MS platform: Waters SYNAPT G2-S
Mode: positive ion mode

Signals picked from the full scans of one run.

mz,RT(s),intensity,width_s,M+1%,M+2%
554.676,71,4.1e3,8,-,-
382.798,71,4.1e3,11,-,-
794.539,71,4.0e3,12,-,-
776.989,72,6.0e3,19,-,-
740.597,73,8.3e3,26,-,-
760.590,73,7.0e3,17,-,-
734.577,73,6.2e3,17,-,-
780.447,73,5.7e3,4,-,-
750.498,73,5.0e3,7,-,-
920.393,74,6.5e3,12,-,-
778.450,74,5.4e3,19,-,-
792.577,74,4.8e3,7,-,-
650.561,74,4.2e3,9,-,-
238.863,74,3.9e3,17,-,-
916.473,75,4.0e3,8,-,-
918.214,78,5.7e3,13,-,-
802.547,78,4.9e3,8,-,-
312.857,78,3.6e3,17,-,-
798.552,79,6.1e3,11,-,-
906.414,79,5.4e3,17,-,-
770.519,79,5.0e3,18,-,-
679.353,79,4.3e3,17,-,-
776.853,80,4.8e3,9,-,-
782.441,81,6.3e3,17,-,-
904.413,81,5.6e3,9,-,-
740.602,81,5.0e3,32,-,-
832.268,82,5.4e3,14,-,-
918.126,82,4.7e3,19,-,-
774.526,83,6.2e3,16,-,-
870.472,83,5.7e3,6,-,-
726.520,83,4.5e3,7,-,-
888.454,83,3.8e3,9,-,-
182.902,83,3.2e3,7,-,-
320.800,84,5.7e3,18,-,-
852.476,84,4.8e3,20,-,-
780.444,84,4.5e3,17,-,-
792.545,85,5.7e3,31,-,-
532.687,85,4.0e3,15,-,-
458.768,87,4.0e3,15,-,-
451.275,87,3.9e3,8,-,-
786.600,88,6.0e3,5,-,-
788.500,88,5.3e3,13,-,-
768.511,88,4.2e3,18,-,-
708.517,89,5.9e3,16,-,-
832.344,90,5.5e3,4,-,-
723.728,90,4.9e3,17,-,-
758.572,90,4.1e3,8,-,-
734.581,90,4.1e3,18,-,-
798.563,91,6.2e3,7,-,-
718.574,91,5.0e3,21,-,-
783.567,91,4.2e3,9,-,-
906.412,91,3.6e3,12,-,-
776.853,92,4.9e3,11,-,-
748.512,92,4.8e3,22,-,-
857.467,92,4.5e3,22,-,-
864.438,92,4.4e3,13,-,-
390.747,92,3.4e3,7,-,-
776.989,93,5.4e3,8,-,-
856.516,93,4.8e3,12,-,-
678.621,93,4.3e3,34,-,-
650.602,93,3.6e3,16,-,-
738.600,94,5.3e3,23,-,-
835.071,94,4.7e3,9,-,-
816.518,94,4.3e3,6,-,-
844.454,94,3.7e3,11,-,-
832.421,96,6.0e3,11,-,-
993.704,96,4.3e3,13,-,-
723.863,97,4.4e3,8,-,-
318.791,98,4.4e3,32,-,-
796.531,98,4.3e3,9,-,-
776.523,98,4.2e3,9,-,-
173.012,98,3.7e3,17,-,-
560.709,98,3.4e3,10,-,-
780.551,99,5.0e3,9,-,-
786.594,99,4.9e3,19,-,-
858.509,99,4.7e3,20,-,-
652.597,99,4.1e3,20,-,-
728.524,100,5.1e3,15,-,-
800.552,100,4.9e3,26,-,-
842.440,100,4.9e3,8,-,-
918.486,100,4.2e3,10,-,-
382.766,100,3.4e3,14,-,-
714.809,101,3.8e3,9,-,-
536.659,101,3.8e3,15,-,-
240.852,101,3.2e3,9,-,-
808.580,102,4.9e3,17,-,-
692.615,102,4.6e3,19,-,-
761.586,103,4.3e3,14,-,-
640.586,103,3.8e3,10,-,-
684.640,103,3.5e3,7,-,-
777.055,106,6.4e3,34,-,-
714.551,106,4.5e3,16,-,-
674.628,108,3.7e3,6,-,-
854.515,109,3.5e3,8,-,-
560.710,109,3.3e3,9,-,-
830.509,110,3.6e3,9,-,-
267.059,110,3.0e3,15,-,-
834.991,111,4.8e3,17,-,-
798.532,111,4.7e3,18,-,-
788.505,113,5.7e3,17,-,-
679.353,113,3.9e3,9,-,-
